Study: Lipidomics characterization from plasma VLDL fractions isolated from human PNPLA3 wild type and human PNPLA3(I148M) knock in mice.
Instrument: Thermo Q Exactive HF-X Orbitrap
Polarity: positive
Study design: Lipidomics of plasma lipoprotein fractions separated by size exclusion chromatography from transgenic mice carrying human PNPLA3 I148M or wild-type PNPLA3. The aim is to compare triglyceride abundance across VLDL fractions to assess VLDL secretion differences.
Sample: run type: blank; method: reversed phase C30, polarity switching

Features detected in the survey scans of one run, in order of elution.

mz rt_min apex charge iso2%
400.9920 0.85 1.6e5 - -
398.9938 0.87 3.2e5 - -
456.8842 0.87 2.0e5 - -
458.8823 0.88 2.1e5 - -
235.9129 0.90 1.2e5 - -
226.9513 1.05 2.0e5 - -
240.1803 1.06 4.4e5 - -
231.1199 1.06 1.9e5 - -
353.1051 1.06 1.9e5 - -
226.1647 1.06 1.8e5 - -
293.0840 1.06 1.7e5 - -
323.0944 1.06 1.4e5 - -
201.1096 1.06 1.3e5 - -
284.2064 1.06 1.3e5 - -
210.1698 1.08 1.4e5 - -
383.1157 1.08 1.2e5 - -
259.1515 1.08 1.2e5 - -
213.1092 1.09 1.7e5 - -
309.2269 1.13 2.2e5 - -
230.1750 1.13 2.1e5 - -
268.2116 1.13 1.4e5 - -
226.1799 1.14 3.0e5 - -
229.1407 1.14 2.4e5 - -
257.1356 1.14 2.3e5 - -
331.2081 1.14 1.2e5 - -
244.1906 1.16 3.2e5 - -
322.1857 1.17 2.2e5 - -
224.1855 1.19 3.4e5 - -
363.2850 1.19 1.9e5 - -
266.1727 1.19 1.3e5 - -
214.1800 1.20 2.4e5 - -
235.1644 1.20 1.9e5 - -
261.1303 1.20 1.7e5 - -
260.1490 1.20 1.2e5 - -
221.1488 1.22 1.7e5 - -
250.1775 1.23 3.6e5 - -
251.1958 1.25 1.2e5 - -
229.1990 1.31 1.2e5 - -
229.0680 1.35 1.4e5 - -
333.1523 1.38 1.9e5 - -
353.0782 1.40 1.2e5 - -
288.2893 1.41 1.3e5 - -
315.1223 1.43 4.0e5 1 -
249.1302 1.49 1.5e5 - -
242.2840 1.52 1.5e5 - -
243.0301 1.56 1.3e5 - -
235.9129 1.58 1.4e5 - -
233.9147 1.59 1.6e5 - -
403.3892 1.61 4.2e5 1 -
306.2635 1.61 1.4e5 - -
263.1461 1.68 1.5e5 - -
458.8824 1.69 2.2e5 - -
290.0744 1.69 1.8e5 - -
429.4049 1.71 3.8e5 1 -
361.1836 1.74 2.4e5 - -
389.2151 1.74 1.3e5 - -
431.2173 1.78 1.5e5 - -
455.4204 1.95 3.1e5 - -
456.8842 1.96 2.3e5 - -
475.4467 2.05 1.7e5 - -
501.4624 2.23 1.3e5 - -
343.3680 2.32 1.2e5 - -
441.9996 2.34 1.7e5 - -
414.4134 2.34 1.6e5 - -
380.9467 2.49 1.8e5 - -
445.4362 2.52 2.1e5 1 -
341.2659 2.55 3.8e5 - -
786.2038 2.65 1.2e5 - -
330.3362 2.77 4.7e5 1 -
284.3307 2.83 1.8e5 - -
286.3102 2.95 2.6e5 - -
503.4777 2.95 1.9e5 1 -
356.3520 2.96 3.6e5 1 -
480.1571 2.98 1.2e5 1 -
312.3257 3.17 1.9e5 - -
576.3421 3.29 2.1e5 1 -
268.2996 3.35 2.2e5 - -
532.3153 3.40 4.0e5 1 18
500.3945 3.59 1.6e5 - -
415.4256 3.61 4.2e5 1 -
456.3676 3.62 1.9e5 - -
352.2843 3.67 1.4e5 - -
444.2625 3.68 4.2e5 1 -
275.2772 3.87 2.0e5 - -
358.3676 4.11 4.0e5 1 -
312.3621 4.22 3.8e5 1 -
559.1315 4.33 1.6e5 - -
371.1010 4.35 3.6e5 1 20
314.3414 4.47 2.1e5 - -
786.2036 4.56 1.3e5 - -
448.3372 4.66 1.4e5 - -
786.2031 4.91 1.2e5 - -
298.3102 5.46 1.4e5 - -
382.4404 5.52 2.9e5 - -
786.2029 6.02 1.3e5 - -
633.1504 6.07 2.3e5 1 41
371.1010 6.11 1.9e5 1 -
339.1774 6.47 1.3e5 - -
718.6167 6.51 1.4e5 - -
230.2478 6.60 3.6e5 - -
291.2721 6.60 1.4e5 - -
302.3051 6.62 2.6e5 - -
244.1403 6.62 1.5e5 - -
776.5730 6.63 2.9e5 - -
298.3102 6.63 1.3e5 - -
339.1387 6.63 1.2e5 - -
398.3624 6.65 1.5e5 - -
202.1380 6.66 1.6e5 - -
429.2402 6.66 1.3e5 - -
361.1836 6.66 1.2e5 - -
586.4523 6.66 1.2e5 - -
717.6121 6.70 3.2e5 - -
479.3481 6.70 1.6e5 - -
241.1293 6.70 1.4e5 - -
248.1352 6.70 1.2e5 - -
368.3156 6.70 1.2e5 - -
703.5401 6.72 4.1e5 - -
585.4767 6.72 3.9e5 - -
430.3639 6.72 2.7e5 - -
339.3731 6.72 2.1e5 - -
455.3771 6.72 1.5e5 - -
540.4106 6.72 1.5e5 - -
258.2790 6.72 1.4e5 - -
528.4376 6.72 1.3e5 - -
760.5780 6.73 3.7e5 - -
237.1342 6.73 1.6e5 - -
364.3051 6.73 1.4e5 - -
297.1669 6.73 1.3e5 - -
381.3402 6.75 1.3e5 - -
333.1879 6.75 1.2e5 - -
733.5499 6.76 1.8e5 - -
517.2562 6.76 1.5e5 - -
393.2973 6.76 1.4e5 - -
550.5387 6.76 1.3e5 - -
269.1970 6.76 1.2e5 - -
431.3839 6.78 3.1e5 - -
820.5988 6.78 2.0e5 - -
616.4899 6.78 1.6e5 - -
267.1571 6.78 1.3e5 - -
257.1605 6.79 1.3e5 - -
269.1606 6.79 1.3e5 - -
258.1559 6.79 1.2e5 - -
224.8445 6.81 1.7e5 - -
443.1827 6.81 1.5e5 - -
291.2531 6.81 1.4e5 - -
542.4264 6.81 1.4e5 - -
391.3413 6.81 1.2e5 - -
601.4714 6.82 3.5e5 - -
378.3575 6.82 1.6e5 - -
704.5430 6.82 1.4e5 - -
309.2276 6.82 1.4e5 - -
204.1594 6.82 1.4e5 - -
359.1670 6.82 1.2e5 - -
422.3837 6.84 1.6e5 - -
289.1618 6.84 1.2e5 - -
290.2335 6.85 1.4e5 - -
747.5659 6.87 3.7e5 - -
469.3928 6.87 2.3e5 - -
307.0312 6.87 1.7e5 - -
790.5889 6.88 4.9e5 1 -
777.5762 6.88 1.5e5 - -
835.6184 6.88 1.5e5 - -
450.3786 6.88 1.4e5 - -
210.1339 6.88 1.3e5 - -
717.5556 6.89 2.5e5 - -
269.2100 6.89 1.5e5 - -
384.3467 6.91 3.1e5 1 -
279.1811 6.91 1.5e5 - -
457.2765 6.91 1.4e5 - -
226.1297 6.91 1.3e5 - -
224.1497 6.91 1.3e5 - -
219.1450 6.91 1.2e5 - -
732.5466 6.92 4.6e5 - -
420.3317 6.92 2.3e5 - -
248.1240 6.92 1.8e5 - -
479.3481 6.92 1.7e5 - -
319.1723 6.92 1.5e5 - -
356.2849 6.92 1.3e5 - -
210.1794 6.92 1.2e5 - -
673.5290 6.94 2.9e5 - -
834.6150 6.94 2.9e5 - -
496.3848 6.94 1.7e5 - -
452.3578 6.94 1.6e5 - -
301.1618 6.94 1.6e5 - -
280.1757 6.94 1.2e5 - -
878.6411 6.96 1.5e5 - -
327.1774 6.96 1.2e5 - -
761.5816 6.97 1.9e5 - -
484.4114 6.97 1.4e5 - -
629.5029 6.99 3.4e5 - -
557.4452 6.99 3.0e5 - -
761.6723 6.99 2.7e5 - -
436.3414 7.00 2.7e5 - -
328.2842 7.00 1.5e5 - -
257.1722 7.00 1.3e5 - -
212.1586 7.00 1.2e5 - -
437.3456 7.05 1.3e5 - -
225.1959 7.05 1.2e5 - -
318.3000 7.08 1.6e5 - -
350.2979 7.08 1.6e5 - -
268.1396 7.08 1.6e5 - -
224.8421 7.08 1.5e5 - -
265.1656 7.08 1.5e5 - -
480.3910 7.08 1.2e5 - -
395.3557 7.09 2.7e5 - -
814.7141 7.09 1.2e5 - -
406.3525 7.11 1.2e5 - -
726.7098 7.11 1.2e5 - -
432.2803 7.12 1.8e5 - -
408.3320 7.12 1.7e5 - -
720.6528 7.14 1.3e5 - -
701.5613 7.14 1.2e5 - -
211.1690 7.15 1.6e5 - -
313.1980 7.15 1.4e5 - -
289.1619 7.17 1.3e5 - -
266.1962 7.17 1.2e5 - -
748.6839 7.18 2.3e5 - -
255.0851 7.18 1.3e5 - -
832.2401 7.18 1.3e5 - -
310.3101 7.18 1.2e5 - -
804.6044 7.21 2.3e5 - -
228.1228 7.21 1.3e5 - -
294.9384 7.21 1.3e5 - -
258.1559 7.21 1.2e5 - -
219.1449 7.21 1.2e5 - -
684.6600 7.24 2.6e5 - -
420.3680 7.24 1.8e5 - -
706.6415 7.24 1.8e5 - -
848.6308 7.24 1.6e5 - -
216.1593 7.24 1.4e5 - -
549.4812 7.24 1.2e5 - -
249.1705 7.24 1.2e5 - -
221.1757 7.26 1.3e5 - -
830.7092 7.26 1.3e5 - -
1453.5180 7.27 3.6e5 - -
1452.1787 7.29 3.4e5 - -
1089.8899 7.29 2.8e5 - -
716.6300 7.29 2.3e5 - -
876.7589 7.29 1.8e5 - -
550.5389 7.29 1.3e5 - -
226.1295 7.29 1.2e5 - -
310.2350 7.29 1.2e5 - -
520.3325 7.29 1.2e5 - -
311.2556 7.30 1.7e5 - -
269.1969 7.30 1.4e5 - -
225.1961 7.30 1.4e5 - -
385.3291 7.30 1.2e5 - -
855.7867 7.30 1.2e5 - -
759.6731 7.32 3.9e5 - -
744.6604 7.32 2.2e5 - -
429.2401 7.32 1.9e5 - -
224.8420 7.32 1.6e5 - -
281.1721 7.32 1.4e5 - -
567.4915 7.32 1.4e5 - -
474.3901 7.33 3.8e5 - -
740.6994 7.33 2.6e5 - -
774.7083 7.33 2.5e5 1 -
785.6873 7.33 1.8e5 - -
393.2973 7.33 1.8e5 - -
743.6409 7.33 1.7e5 - -
476.3063 7.33 1.7e5 - -
771.6719 7.33 1.5e5 - -
313.1616 7.33 1.3e5 - -
317.1564 7.33 1.3e5 - -
384.3257 7.35 4.2e5 - -
681.5946 7.35 3.4e5 - -
875.7561 7.35 2.8e5 - -
739.7035 7.35 1.9e5 - -
762.6924 7.35 1.9e5 - -
445.1199 7.35 1.8e5 - -
725.6514 7.35 1.7e5 - -
814.7141 7.35 1.5e5 - -
212.1586 7.35 1.4e5 - -
707.1690 7.36 3.5e5 1 44
761.6733 7.36 2.9e5 - -
645.6289 7.36 2.8e5 - -
664.6430 7.36 2.5e5 - -
407.3337 7.36 1.7e5 - -
322.1858 7.36 1.7e5 - -
309.2275 7.36 1.4e5 - -
311.1825 7.36 1.3e5 - -
437.3454 7.36 1.3e5 - -
765.7188 7.36 1.2e5 - -
1453.8518 7.38 2.8e5 - -
786.6846 7.38 2.3e5 - -
769.7140 7.38 2.2e5 1 -
701.6906 7.38 2.2e5 - -
371.1010 7.38 1.9e5 - -
719.6072 7.38 1.8e5 - -
266.1471 7.38 1.8e5 - -
327.2013 7.38 1.7e5 - -
478.4101 7.38 1.7e5 - -
729.2250 7.38 1.6e5 - -
302.2333 7.38 1.6e5 - -
455.2959 7.38 1.5e5 - -
464.3946 7.38 1.4e5 - -
338.2171 7.38 1.3e5 - -
339.1387 7.39 1.3e5 - -
333.1879 7.39 1.3e5 - -
359.1671 7.39 1.3e5 - -
230.1750 7.41 1.4e5 - -
339.2136 7.41 1.3e5 - -
646.6328 7.42 1.6e5 - -
307.0312 7.47 1.8e5 - -
733.5498 7.48 1.3e5 - -
251.1253 7.48 1.3e5 - -
216.1593 7.50 1.4e5 - -
227.1866 7.50 1.3e5 - -
488.3947 7.51 2.5e5 - -
266.1725 7.51 2.0e5 - -
1089.8893 7.51 2.0e5 - -
364.3051 7.51 1.4e5 - -
309.1303 7.53 1.3e5 - -
493.3495 7.54 2.0e5 - -
720.6524 7.55 1.5e5 - -
741.5783 7.55 1.3e5 - -
409.3117 7.57 2.4e5 - -
211.1690 7.57 1.4e5 - -
313.9961 7.57 1.3e5 - -
231.1590 7.57 1.3e5 - -
701.5471 7.60 1.5e5 - -
260.1351 7.60 1.2e5 - -
739.7034 7.62 1.7e5 - -
345.1882 7.62 1.4e5 - -
775.7114 7.62 1.3e5 - -
311.1826 7.62 1.2e5 - -
762.6916 7.63 1.6e5 - -
224.8434 7.63 1.5e5 - -
743.6405 7.63 1.5e5 - -
275.1233 7.63 1.4e5 - -
398.3626 7.63 1.4e5 - -
646.6328 7.64 1.3e5 - -
725.6524 7.66 1.3e5 - -
225.1959 7.66 1.2e5 - -
470.4203 7.67 3.9e5 - -
492.4026 7.67 3.5e5 - -
682.5976 7.67 1.8e5 - -
270.2425 7.69 2.5e5 - -
785.6873 7.69 1.5e5 - -
249.1704 7.69 1.3e5 - -
409.3690 7.71 1.8e5 - -
326.3416 7.71 1.3e5 - -
744.6605 7.71 1.3e5 - -
770.7171 7.71 1.2e5 - -
471.4237 7.72 1.6e5 - -
719.6069 7.72 1.5e5 - -
706.6412 7.72 1.5e5 - -
289.1619 7.72 1.3e5 - -
208.1694 7.72 1.3e5 - -
370.3313 7.72 1.2e5 - -
286.2374 7.72 1.2e5 - -
431.3494 7.73 2.4e5 - -
419.3151 7.73 1.8e5 - -
319.1725 7.75 1.2e5 - -
310.2350 7.76 1.4e5 - -
293.1725 7.76 1.4e5 - -
248.1352 7.76 1.3e5 - -
359.1671 7.78 1.4e5 - -
311.1824 7.78 1.3e5 - -
240.1528 7.78 1.3e5 - -
437.3607 7.79 2.8e5 - -
224.8443 7.79 1.6e5 - -
327.1774 7.79 1.6e5 - -
269.2101 7.79 1.5e5 - -
216.1593 7.79 1.3e5 - -
340.3573 7.81 1.8e5 - -
313.1615 7.82 1.4e5 - -
279.1578 7.87 1.7e5 - -
258.1560 7.87 1.4e5 - -
209.1647 7.87 1.2e5 - -
256.0866 7.88 1.3e5 - -
256.2270 7.90 1.2e5 - -
269.1970 7.91 1.4e5 - -
741.5777 7.91 1.2e5 - -
761.6897 7.93 3.5e5 - -
804.6044 7.93 1.4e5 - -
279.1811 7.93 1.3e5 - -
224.1497 7.94 1.4e5 - -
592.5673 7.94 1.3e5 - -
646.6331 7.94 1.2e5 - -
876.7591 7.96 1.4e5 - -
255.1449 7.96 1.3e5 - -
281.1722 7.96 1.2e5 - -
733.5498 7.97 1.7e5 - -
457.2766 7.97 1.5e5 - -
404.3311 7.99 1.7e5 - -
820.5990 8.00 1.4e5 - -
313.1981 8.00 1.3e5 - -
441.2975 8.02 2.4e5 - -
478.4098 8.02 1.4e5 - -
466.3766 8.02 1.4e5 - -
353.1544 8.02 1.3e5 - -
221.1757 8.03 1.3e5 - -
506.5128 8.05 1.3e5 - -
228.1455 8.06 1.2e5 - -
577.5125 8.07 1.6e5 - -
254.1383 8.07 1.2e5 - -
204.1594 8.07 1.2e5 - -
223.0698 8.09 1.6e5 - -
444.3234 8.09 1.2e5 - -
